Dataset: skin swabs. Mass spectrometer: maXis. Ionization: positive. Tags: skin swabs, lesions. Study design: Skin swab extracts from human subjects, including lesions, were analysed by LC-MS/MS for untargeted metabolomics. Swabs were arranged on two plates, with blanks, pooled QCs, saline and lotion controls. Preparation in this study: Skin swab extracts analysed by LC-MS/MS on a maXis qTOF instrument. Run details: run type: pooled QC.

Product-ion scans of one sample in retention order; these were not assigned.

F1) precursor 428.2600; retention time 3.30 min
Mass,relative abundance
89.060,100
105.054,9
133.088,100
152.062,13
154.100,13
155.096,10
177.111,76
199.125,31
221.137,62
235.156,10
243.157,9
284.186,9
285.109,9
292.164,10
319.220,11
326.150,11
327.985,11
328.204,10

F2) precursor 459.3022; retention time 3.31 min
Mass,relative abundance
89.060,18
133.089,29
171.982,33
175.091,33
177.115,25
182.083,23
262.132,17
288.857,31
346.105,38
353.207,17
383.118,16
397.234,30
405.070,18
422.251,23
441.304,17
450.795,100
451.295,35
459.304,31

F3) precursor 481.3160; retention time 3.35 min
Mass,relative abundance
89.061,72
131.025,50
175.101,36
178.118,43
181.089,53
195.125,62
210.116,100
216.021,19
223.169,64
228.130,45
236.070,65
251.087,51
338.005,41
353.783,54
434.259,36
457.141,57
459.792,41
479.207,52

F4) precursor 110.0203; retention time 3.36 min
Mass,relative abundance
90.509,23
97.514,17
98.512,100
98.684,5

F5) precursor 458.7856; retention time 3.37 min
Mass,relative abundance
103.036,66
105.044,45
107.969,43
132.074,39
133.084,100
147.067,59
153.003,50
175.103,65
177.109,68
196.057,42
199.133,51
241.858,38
243.156,56
265.164,42
299.996,39
315.175,36
441.279,78
450.281,44

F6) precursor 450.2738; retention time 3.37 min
Mass,relative abundance
89.058,33
118.089,33
133.088,100
146.091,46
147.065,45
177.108,86
193.054,30
199.128,64
219.862,44
221.138,35
237.076,35
239.155,56
295.197,31
311.194,31
315.243,34
342.025,35
350.943,44
357.182,38

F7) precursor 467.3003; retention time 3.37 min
Mass,relative abundance
89.060,52
103.039,36
134.101,26
177.112,100
205.008,24
210.115,32
254.144,31
265.179,32
274.174,34
313.204,29
323.161,25
331.182,25
398.233,25
448.247,24
458.757,55
458.782,53
459.216,25
459.275,58

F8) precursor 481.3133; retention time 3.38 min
Mass,relative abundance
133.087,49
177.112,41
178.118,22
195.140,28
199.119,39
219.123,18
265.166,16
362.208,30
375.185,17
399.262,25
422.101,18
436.780,23
437.812,26
441.131,17
443.270,20
479.242,100
479.293,39
479.742,30

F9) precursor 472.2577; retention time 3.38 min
Mass,relative abundance
87.057,31
89.064,100
133.089,53
134.081,30
144.077,31
163.105,32
173.082,39
177.112,31
195.119,30
219.162,27
243.152,37
249.183,34
298.160,34
320.968,27
351.238,28
457.771,54
470.155,29
472.259,31

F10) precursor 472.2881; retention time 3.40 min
Mass,relative abundance
89.061,100
102.069,13
103.074,11
113.058,13
124.082,26
129.083,13
133.089,97
165.110,12
168.105,18
177.114,28
193.059,11
219.126,12
239.151,12
243.145,15
247.172,11
306.094,11
309.193,31
358.927,12

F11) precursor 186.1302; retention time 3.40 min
Mass,relative abundance
100.935,23
116.880,5
140.065,6
144.132,15
145.105,27
161.098,16
163.115,87
169.085,10
181.987,19
186.130,100

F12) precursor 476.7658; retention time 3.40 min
Mass,relative abundance
163.102,17
178.108,24
191.095,32
193.050,100
196.063,27
230.883,23
234.071,18
237.074,24
252.157,24
265.159,17
277.094,17
360.103,17
397.437,19
419.745,31
438.180,21
452.733,30
474.253,24
475.231,19

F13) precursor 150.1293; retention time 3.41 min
Mass,relative abundance
109.385,3
119.086,42
150.130,100

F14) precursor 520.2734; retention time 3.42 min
Mass,relative abundance
89.049,17
161.061,18
177.113,37
197.143,15
205.143,13
221.133,12
243.112,15
271.174,12
277.040,15
281.107,14
306.011,19
369.176,21
408.145,12
451.211,13
463.991,17
516.783,14
517.275,13
520.273,100

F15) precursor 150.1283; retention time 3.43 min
Mass,relative abundance
91.054,19
119.089,44
132.009,18
141.943,13
150.130,100

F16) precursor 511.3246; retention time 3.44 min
Mass,relative abundance
89.060,32
133.086,100
155.100,15
177.112,72
221.138,30
254.142,20
265.167,14
304.783,9
317.703,11
494.795,14
501.303,9
502.819,43
503.336,12
503.810,20
504.317,10
505.284,10
505.796,18
511.326,27

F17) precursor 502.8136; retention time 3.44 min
Mass,relative abundance
86.097,46
103.035,33
133.087,93
173.059,35
177.116,100
177.158,29
208.102,40
221.135,94
276.157,35
309.189,29
344.236,28
350.217,34
368.221,29
457.150,28
459.991,41
485.295,86
486.052,28
501.262,29

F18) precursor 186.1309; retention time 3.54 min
Mass,relative abundance
114.095,15
122.047,4
139.110,15
145.106,59
146.105,16
157.064,20
158.114,18
160.974,19
163.118,74
165.118,7
168.104,16
186.131,100

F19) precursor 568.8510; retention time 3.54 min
Mass,relative abundance
89.060,29
133.087,100
177.111,31
199.121,11
201.118,12
210.120,16
215.147,9
219.124,11
221.138,13
243.153,17
254.149,14
265.183,13
398.234,9
471.232,11
524.825,9
531.420,10
566.142,12
567.298,17

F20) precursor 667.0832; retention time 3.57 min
Mass,relative abundance
186.104,15
188.981,19
197.131,14
209.944,12
228.120,22
243.134,13
263.149,13
322.098,14
339.838,15
413.992,15
455.993,12
540.006,16
582.344,13
621.977,18
622.023,100
623.031,20
628.104,14
646.308,14

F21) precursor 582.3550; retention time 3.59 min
Mass,relative abundance
93.112,29
103.034,27
131.072,28
133.086,100
146.092,30
147.065,22
147.103,23
177.110,55
221.141,83
228.120,22
265.159,22
287.148,28
351.189,27
359.146,30
369.160,23
524.839,28
565.191,25
580.345,39

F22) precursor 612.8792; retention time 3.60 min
Mass,relative abundance
89.061,26
132.078,8
133.086,100
155.100,7
157.084,7
177.113,53
217.110,8
221.137,23
222.145,9
228.120,7
243.152,7
254.141,11
265.171,13
282.196,14
392.950,7
479.246,10
611.325,18
612.873,21

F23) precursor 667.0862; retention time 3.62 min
Mass,relative abundance
147.099,12
177.112,15
215.135,11
229.928,11
233.079,9
283.177,9
295.227,10
357.098,10
383.192,11
387.055,10
390.055,10
449.012,10
522.171,9
622.030,100
623.037,30
632.338,12
664.449,32
665.447,14

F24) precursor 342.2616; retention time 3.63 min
Mass,relative abundance
103.046,10
123.107,7
124.119,7
148.124,9
187.118,12
212.237,9
225.042,9
226.109,7
233.148,7
247.994,9
267.197,7
279.105,6
297.069,7
301.019,6
323.995,7
327.186,6
327.210,9
342.259,100

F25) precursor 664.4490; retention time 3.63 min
Mass,relative abundance
133.097,37
181.088,22
191.135,30
193.054,21
227.928,29
244.079,19
283.237,19
326.757,28
355.967,20
365.126,20
391.976,26
393.968,21
476.018,19
500.310,21
558.011,20
597.280,26
608.719,21
622.023,100

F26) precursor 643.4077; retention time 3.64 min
Mass,relative abundance
89.064,30
103.043,32
117.092,30
133.086,36
177.108,68
221.149,33
263.146,29
295.692,38
325.114,31
479.180,33
518.029,29
521.556,28
569.310,33
591.647,31
634.888,100
635.405,38
637.374,32
643.406,88

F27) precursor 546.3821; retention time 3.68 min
Mass,relative abundance
120.079,18
170.117,14
177.107,16
206.145,12
235.092,12
244.981,19
290.189,13
300.028,13
313.209,14
359.239,20
373.994,14
502.806,15
528.353,19
529.379,46
530.382,12
530.614,18
544.362,17
546.385,100

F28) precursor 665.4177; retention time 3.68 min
Mass,relative abundance
133.085,21
177.116,19
193.051,38
228.898,11
237.082,11
252.164,19
265.160,16
356.030,15
369.149,16
503.277,12
545.949,13
549.118,11
562.077,12
622.033,100
656.925,17
657.371,11
657.919,24
663.346,19

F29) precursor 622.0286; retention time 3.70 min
Mass,relative abundance
227.927,5
228.122,5
232.926,3
290.925,4
293.965,3
331.951,5
336.957,4
351.961,5
391.974,8
393.976,8
424.729,4
539.999,14
584.367,6
592.316,4
612.879,3
613.987,3
619.667,4
622.029,100

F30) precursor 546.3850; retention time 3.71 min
Mass,relative abundance
101.064,28
123.048,26
133.092,54
177.087,31
177.110,28
178.116,27
249.171,33
281.206,25
283.176,27
307.208,22
331.248,30
421.237,26
433.691,22
434.976,23
513.779,22
529.357,70
543.854,28
546.387,100

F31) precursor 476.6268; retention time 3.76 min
Mass,relative abundance
87.045,53
133.087,67
159.107,24
168.034,20
177.112,100
178.120,15
192.126,18
231.073,15
260.093,24
265.161,36
268.119,19
309.201,24
351.214,20
358.846,13
368.219,18
438.178,18
449.984,16
451.677,21

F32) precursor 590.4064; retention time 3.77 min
Mass,relative abundance
89.061,43
99.048,41
129.100,45
134.096,46
283.178,41
285.124,48
323.157,44
323.201,54
350.193,41
358.973,37
395.170,49
429.195,51
550.709,49
573.363,52
573.406,100
575.391,56
578.872,56
588.407,71

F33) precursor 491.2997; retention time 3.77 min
Mass,relative abundance
87.043,9
88.049,9
89.062,23
103.075,9
113.059,12
119.073,14
131.073,15
133.088,100
146.094,24
161.118,10
165.067,10
177.117,46
192.133,10
199.125,31
221.138,29
228.137,15
304.196,12
479.245,11

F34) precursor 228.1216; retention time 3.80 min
Mass,relative abundance
213.189,9
228.123,100

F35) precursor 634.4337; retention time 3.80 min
Mass,relative abundance
133.088,33
172.128,28
175.093,28
181.102,22
205.142,23
325.114,19
391.146,25
410.183,17
461.064,19
511.076,24
520.160,22
530.599,32
569.309,21
597.975,20
617.452,18
618.421,19
632.381,24
634.439,100

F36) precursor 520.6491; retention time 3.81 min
Mass,relative abundance
80.057,10
89.061,77
102.068,9
133.087,100
175.096,10
177.115,68
199.126,9
207.099,8
221.141,50
257.161,8
287.176,9
307.189,11
309.191,9
311.205,10
351.212,10
503.234,10
503.360,12
515.929,10

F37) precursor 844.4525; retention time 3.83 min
Mass,relative abundance
164.924,25
187.134,22
198.162,36
201.097,30
212.097,24
237.075,23
243.152,22
293.194,26
338.030,35
398.746,23
479.099,32
687.107,26
699.311,22
725.300,23
751.044,29
836.902,49
840.791,40
844.458,100

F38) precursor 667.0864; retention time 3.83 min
Mass,relative abundance
133.088,10
308.191,14
336.938,11
338.103,13
434.952,10
440.970,13
461.074,13
477.996,13
489.876,13
547.098,10
570.861,13
606.921,12
608.031,11
619.822,11
622.026,100
623.035,20
640.878,10
659.374,10

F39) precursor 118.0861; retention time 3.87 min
Mass,relative abundance
91.058,15
112.955,12
118.089,100

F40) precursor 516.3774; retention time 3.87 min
Mass,relative abundance
130.098,32
133.089,24
177.107,20
181.089,26
192.890,20
223.154,25
365.279,30
383.264,20
384.265,22
387.160,22
426.984,19
441.305,21
455.182,20
458.154,23
499.339,64
507.791,23
514.371,21
516.375,100

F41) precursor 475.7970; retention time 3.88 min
Mass,relative abundance
103.040,14
124.083,32
133.075,17
193.049,100
194.053,20
214.077,21
217.124,20
237.079,21
237.117,19
251.078,18
261.983,15
273.018,17
308.890,13
404.774,17
426.174,16
435.014,15
467.757,14
468.306,23

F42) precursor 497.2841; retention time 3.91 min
Mass,relative abundance
89.063,13
133.088,25
148.111,13
193.049,100
208.091,13
216.117,12
219.119,16
227.141,12
237.074,57
259.148,13
279.186,17
284.155,22
284.937,13
335.244,15
362.699,15
372.177,16
482.242,16
491.246,14

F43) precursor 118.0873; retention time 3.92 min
Mass,relative abundance
117.119,16
118.090,100
118.120,16

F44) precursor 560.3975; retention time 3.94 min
Mass,relative abundance
113.062,19
117.093,25
133.087,18
145.088,19
168.108,16
222.138,18
228.128,16
297.041,17
321.222,18
355.999,19
378.023,18
383.283,17
400.186,16
431.294,18
523.064,16
543.376,35
544.377,21
560.403,100

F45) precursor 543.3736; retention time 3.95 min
Mass,relative abundance
89.059,100
115.039,52
133.086,39
148.110,50
149.130,44
159.101,43
177.129,69
190.119,49
191.135,42
193.049,94
209.137,48
246.144,58
305.157,42
326.184,49
327.030,39
352.879,45
409.263,51
459.253,50

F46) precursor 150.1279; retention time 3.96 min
Mass,relative abundance
90.977,14
91.054,8
107.086,25
150.130,100

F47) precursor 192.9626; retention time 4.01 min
Mass,relative abundance
79.984,2
99.992,14
112.005,9
113.002,10
134.889,7
141.005,9
150.936,8
173.958,14
174.023,11
174.090,11
174.951,30
192.963,100

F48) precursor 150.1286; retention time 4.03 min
Mass,relative abundance
119.086,11
126.973,15
150.130,100

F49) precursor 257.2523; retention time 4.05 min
Mass,relative abundance
89.065,24
105.074,20
131.086,7
140.026,22
140.086,17
153.125,14
155.078,39
172.089,15
198.911,17
212.172,19
239.247,5
257.254,100

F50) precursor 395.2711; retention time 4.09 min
Mass,relative abundance
118.088,100
145.123,17
147.107,16
173.135,23
192.071,11
233.131,13
244.950,16
283.188,14
312.185,22
330.200,15
332.216,11
333.202,12
334.089,15
336.000,12
357.916,16
362.007,24
362.351,13
393.226,11

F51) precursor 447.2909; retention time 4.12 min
Mass,relative abundance
89.061,22
103.076,44
147.105,18
231.063,22
233.151,22
237.074,19
252.077,23
269.190,15
271.150,24
289.123,18
311.030,19
313.927,21
322.898,17
329.244,23
382.084,15
405.009,17
411.176,18
447.291,100

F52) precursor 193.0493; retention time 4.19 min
Mass,relative abundance
175.027,100

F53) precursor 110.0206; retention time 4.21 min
Mass,relative abundance
77.992,35
90.942,32
99.949,27
110.021,100

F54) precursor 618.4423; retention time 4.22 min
Mass,relative abundance
133.090,51
147.101,33
164.928,20
177.115,17
210.928,24
235.048,14
247.842,16
314.189,15
366.270,17
393.966,24
481.276,16
534.996,16
540.005,16
540.904,18
583.193,19
585.338,15
601.426,37
618.451,100

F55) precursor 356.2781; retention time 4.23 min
Mass,relative abundance
81.032,100
113.860,21
136.071,81
190.965,71
203.135,83
213.189,37
243.876,20
287.014,81
291.031,73
296.033,49
303.196,78
319.231,56
322.232,36
336.229,90
354.200,58

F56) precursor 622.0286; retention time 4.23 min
Mass,relative abundance
89.064,4
228.911,4
248.914,8
259.117,4
290.927,4
292.920,5
316.951,5
355.218,5
398.198,4
457.978,4
475.999,4
477.992,8
540.002,11
540.999,4
552.804,5
558.014,5
601.419,4
622.029,100

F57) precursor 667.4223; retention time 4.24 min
Mass,relative abundance
159.093,15
177.111,25
183.121,13
228.119,20
228.813,10
228.916,11
334.185,16
334.205,14
341.230,13
451.174,10
457.974,10
460.964,10
540.003,14
622.032,56
647.469,11
652.335,9
659.885,11
667.419,100

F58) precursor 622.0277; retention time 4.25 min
Mass,relative abundance
145.084,4
227.931,4
228.134,4
285.955,4
286.078,5
294.933,5
329.950,4
349.964,4
351.964,7
353.952,5
393.976,4
402.176,4
413.986,4
456.995,6
540.012,11
601.246,4
612.521,5
622.030,100

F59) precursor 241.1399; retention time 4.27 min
Mass,relative abundance
161.129,69
169.597,100
212.923,15

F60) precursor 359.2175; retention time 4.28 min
Mass,relative abundance
140.068,26
167.107,18
203.178,12
273.216,17
283.869,19
287.169,19
299.165,32
301.116,19
301.151,15
316.249,14
319.226,38
320.226,17
325.173,16
341.219,17
343.124,19
347.135,10
357.241,28
359.214,100

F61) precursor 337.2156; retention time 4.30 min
Mass,relative abundance
107.037,17
111.083,29
119.082,17
123.084,19
163.144,23
193.123,22
255.882,27
260.173,27
273.194,28
275.177,20
275.193,21
277.182,100
278.192,35
285.111,41
291.191,23
291.233,17
292.887,18
318.230,21

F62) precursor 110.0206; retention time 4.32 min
Mass,relative abundance
87.005,23
87.032,7
89.510,49
98.513,100
110.019,40

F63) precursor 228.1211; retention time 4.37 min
Mass,relative abundance
98.105,86
185.921,53
188.087,52
211.065,100

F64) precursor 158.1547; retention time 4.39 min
Mass,relative abundance
111.117,6
139.138,11
145.939,5
158.156,100

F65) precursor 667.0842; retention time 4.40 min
Mass,relative abundance
133.086,32
136.081,16
155.998,16
175.097,21
232.126,25
237.026,19
251.168,17
361.232,19
385.093,38
424.179,18
441.269,28
501.763,18
568.280,18
571.789,15
603.301,16
622.023,100
623.031,20
649.292,16

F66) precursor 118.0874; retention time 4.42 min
Mass,relative abundance
76.045,14
102.076,11
118.088,100

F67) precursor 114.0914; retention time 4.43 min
Mass,relative abundance
97.064,25
114.093,100

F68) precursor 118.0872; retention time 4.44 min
Mass,relative abundance
76.928,12
118.088,100

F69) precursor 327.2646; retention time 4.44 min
Mass,relative abundance
101.070,7
165.093,10
211.096,6
217.102,6
251.201,7
262.967,6
264.291,2
267.279,8
281.198,7
283.235,8
285.290,6
305.113,4
325.181,11
327.262,100

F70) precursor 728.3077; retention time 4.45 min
Mass,relative abundance
238.126,24
330.937,22
336.809,18
349.693,29
350.212,19
385.096,100
420.148,19
429.118,38
432.244,20
610.378,23
625.747,27
663.562,20
677.680,22
697.332,20
711.304,25
718.961,27
725.468,64
726.460,51

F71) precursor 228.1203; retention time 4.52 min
Mass,relative abundance
133.102,27
134.886,22
211.130,16
228.124,100

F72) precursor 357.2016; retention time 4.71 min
Mass,relative abundance
97.957,16
103.075,58
115.090,58
116.066,70
214.264,16
274.222,45
309.371,100
339.171,60
341.214,74
355.370,40

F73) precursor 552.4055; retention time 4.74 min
Mass,relative abundance
129.093,6
133.088,6
146.078,6
151.075,5
162.114,5
177.124,5
232.157,5
250.158,5
270.240,5
284.132,5
327.256,7
334.855,7
338.231,13
345.204,5
402.162,6
465.050,5
550.417,6
552.406,100

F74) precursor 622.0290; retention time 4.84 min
Mass,relative abundance
145.054,6
149.029,6
192.137,8
193.046,5
206.059,7
217.107,6
272.259,7
331.959,10
393.969,6
404.230,7
429.122,9
435.732,5
475.990,9
477.987,9
540.001,9
619.076,5
619.328,6
622.025,100
